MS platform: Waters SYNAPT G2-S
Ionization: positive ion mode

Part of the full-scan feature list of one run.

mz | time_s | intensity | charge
818.636 | 725 | 6.7e2 | -
731.522 | 725 | 4.5e2 | -
839.287 | 725 | 4.1e2 | 1
957.747 | 726 | 4.0e2 | -
418.264 | 726 | 4.0e2 | -
790.596 | 726 | 3.9e2 | -
745.529 | 726 | 3.9e2 | -
729.565 | 726 | 3.9e2 | -
686.555 | 728 | 7.3e2 | 1
776.620 | 728 | 7.0e2 | -
826.624 | 728 | 6.8e2 | -
469.329 | 728 | 6.2e2 | 1
822.660 | 728 | 5.4e2 | -
523.473 | 728 | 4.6e2 | -
388.394 | 728 | 4.5e2 | -
551.504 | 728 | 4.3e2 | -
544.452 | 728 | 4.0e2 | -
550.416 | 728 | 3.7e2 | -
801.637 | 728 | 3.6e2 | -
665.387 | 729 | 5.6e2 | -
577.445 | 729 | 5.2e2 | -
667.453 | 730 | 6.0e2 | -
693.528 | 730 | 4.3e2 | -
150.112 | 730 | 4.1e2 | -
733.545 | 731 | 6.9e2 | -
621.358 | 731 | 5.4e2 | -
820.647 | 731 | 4.5e2 | -
703.494 | 731 | 4.1e2 | -
718.561 | 731 | 3.6e2 | -
751.570 | 732 | 1.5e3 | 2
489.281 | 732 | 6.7e2 | -
909.705 | 732 | 4.3e2 | -
773.569 | 732 | 3.8e2 | -
230.140 | 732 | 3.8e2 | -
707.509 | 732 | 3.7e2 | -
614.484 | 732 | 3.6e2 | -
577.334 | 733 | 8.2e2 | -
775.616 | 733 | 6.6e2 | -
774.609 | 733 | 6.3e2 | -
756.634 | 733 | 5.7e2 | -
334.338 | 733 | 4.5e2 | -
814.649 | 733 | 4.1e2 | -
694.552 | 733 | 3.8e2 | -
830.634 | 733 | 3.8e2 | -
748.594 | 734 | 5.8e2 | -
598.628 | 734 | 4.8e2 | -
195.123 | 734 | 3.8e2 | -
770.561 | 735 | 6.0e2 | -
783.604 | 735 | 5.0e2 | -
771.550 | 735 | 5.0e2 | -
842.706 | 735 | 4.1e2 | -
664.512 | 735 | 3.9e2 | -
747.553 | 736 | 7.4e2 | -
177.113 | 736 | 5.1e2 | -
814.590 | 736 | 4.8e2 | -
689.497 | 736 | 4.6e2 | -
902.718 | 736 | 4.2e2 | -
485.306 | 736 | 3.6e2 | -
752.576 | 737 | 6.8e2 | -
706.506 | 737 | 5.3e2 | -
742.615 | 737 | 5.0e2 | 1
727.538 | 737 | 5.0e2 | -
664.462 | 737 | 4.7e2 | -
600.469 | 737 | 4.0e2 | -
593.447 | 737 | 3.8e2 | -
746.538 | 737 | 3.6e2 | -
734.536 | 738 | 6.8e2 | 1
776.536 | 738 | 6.1e2 | -
551.370 | 738 | 4.5e2 | -
747.591 | 738 | 3.9e2 | -
696.575 | 738 | 3.9e2 | -
918.708 | 738 | 3.9e2 | -
782.582 | 738 | 3.6e2 | -
494.566 | 739 | 2.7e3 | 1
689.474 | 739 | 5.9e2 | -
557.409 | 739 | 5.2e2 | -
638.476 | 739 | 4.9e2 | -
762.569 | 739 | 4.9e2 | -
814.639 | 739 | 4.4e2 | -
351.141 | 740 | 5.4e2 | -
506.185 | 740 | 4.9e2 | -
647.487 | 740 | 4.7e2 | -
743.524 | 740 | 4.5e2 | -
484.253 | 740 | 4.3e2 | -
676.519 | 740 | 4.2e2 | -
793.590 | 740 | 4.1e2 | -
789.591 | 741 | 4.7e2 | -
827.617 | 741 | 4.2e2 | -
809.567 | 742 | 9.1e2 | 1
742.620 | 742 | 6.0e2 | 1
787.624 | 742 | 5.1e2 | -
771.562 | 742 | 4.2e2 | -
308.207 | 742 | 3.8e2 | -
692.492 | 744 | 9.9e2 | -
550.342 | 744 | 7.7e2 | -
788.635 | 744 | 7.6e2 | 1
734.525 | 744 | 7.5e2 | 1
544.456 | 744 | 7.4e2 | -
645.462 | 744 | 7.1e2 | -
902.731 | 744 | 6.8e2 | -
761.605 | 744 | 6.7e2 | -
917.689 | 744 | 5.7e2 | -
533.315 | 744 | 5.3e2 | -
540.388 | 744 | 5.1e2 | -
512.415 | 744 | 5.0e2 | -
556.442 | 744 | 4.9e2 | -
703.549 | 744 | 4.4e2 | -
871.738 | 744 | 4.4e2 | -
561.359 | 744 | 4.3e2 | -
785.582 | 744 | 3.8e2 | -
337.105 | 744 | 3.7e2 | -
523.411 | 745 | 8.9e2 | -
746.552 | 745 | 4.9e2 | -
594.367 | 745 | 4.5e2 | -
615.577 | 745 | 4.3e2 | -
727.544 | 745 | 4.3e2 | -
793.707 | 745 | 4.2e2 | -
715.481 | 745 | 4.1e2 | -
761.568 | 746 | 8.1e2 | -
670.560 | 746 | 6.0e2 | -
871.181 | 746 | 5.0e2 | -
368.426 | 746 | 4.3e2 | -
325.212 | 746 | 3.9e2 | -
489.294 | 746 | 3.7e2 | -
776.626 | 746 | 3.7e2 | -
691.492 | 747 | 1.4e3 | 1
539.381 | 747 | 8.7e2 | -
775.581 | 747 | 3.7e2 | -
335.167 | 748 | 5.1e2 | -
702.536 | 748 | 4.1e2 | -
675.512 | 749 | 7.5e2 | -
445.265 | 749 | 7.1e2 | -
694.544 | 749 | 4.9e2 | -
783.601 | 749 | 4.9e2 | -
533.310 | 750 | 7.4e2 | -
677.474 | 750 | 4.3e2 | -
763.569 | 750 | 4.0e2 | -
536.165 | 751 | 4.2e3 | 1
430.388 | 751 | 7.1e2 | -
876.703 | 751 | 6.5e2 | -
281.050 | 751 | 5.1e2 | -
745.595 | 751 | 4.5e2 | -
280.097 | 752 | 5.5e2 | -
787.584 | 752 | 5.3e2 | -
740.639 | 752 | 3.9e2 | -
415.038 | 752 | 3.8e2 | -
876.714 | 753 | 6.0e2 | 1
870.737 | 753 | 3.7e2 | -
705.503 | 754 | 7.1e2 | -
309.277 | 754 | 4.3e2 | -
789.607 | 754 | 4.1e2 | -
865.675 | 754 | 3.8e2 | -
312.362 | 754 | 3.6e2 | -
1096.842 | 755 | 4.9e2 | -
918.702 | 755 | 4.9e2 | -
522.603 | 755 | 4.7e2 | -
782.599 | 756 | 9.0e2 | -
775.622 | 756 | 5.9e2 | -
492.379 | 756 | 5.0e2 | -
775.613 | 757 | 6.4e2 | -
733.511 | 757 | 5.6e2 | -
549.416 | 758 | 6.9e2 | -
473.307 | 758 | 5.1e2 | -
908.700 | 758 | 4.9e2 | -
815.600 | 758 | 4.4e2 | -
335.169 | 758 | 4.3e2 | -
614.485 | 758 | 4.0e2 | -
457.273 | 760 | 1.6e3 | -
413.267 | 760 | 1.4e3 | 1
493.352 | 760 | 7.7e2 | 1
863.634 | 760 | 5.5e2 | -
354.285 | 760 | 5.3e2 | -
776.627 | 760 | 5.2e2 | -
335.126 | 760 | 4.1e2 | -
351.099 | 760 | 4.1e2 | -
311.294 | 760 | 4.1e2 | -
801.630 | 760 | 3.8e2 | -
732.516 | 761 | 7.9e2 | -
682.509 | 761 | 7.3e2 | -
896.770 | 761 | 6.2e2 | -
283.263 | 761 | 4.9e2 | -
785.571 | 761 | 4.1e2 | -
640.587 | 762 | 5.7e3 | 1
732.510 | 762 | 1.2e3 | -
689.481 | 762 | 1.0e3 | -
781.093 | 762 | 8.1e2 | 2
754.691 | 762 | 4.1e2 | -
719.512 | 762 | 3.8e2 | -
663.464 | 762 | 3.6e2 | -
813.599 | 763 | 6.7e2 | 1
523.600 | 763 | 5.1e2 | -
672.533 | 763 | 3.7e2 | -
557.406 | 763 | 3.6e2 | -
600.431 | 764 | 1.8e3 | 1
365.135 | 764 | 5.4e2 | -
780.593 | 765 | 1.0e3 | 2
694.550 | 765 | 4.2e2 | 1
635.462 | 765 | 3.9e2 | -
777.547 | 765 | 3.7e2 | -
666.601 | 766 | 8.3e2 | 1
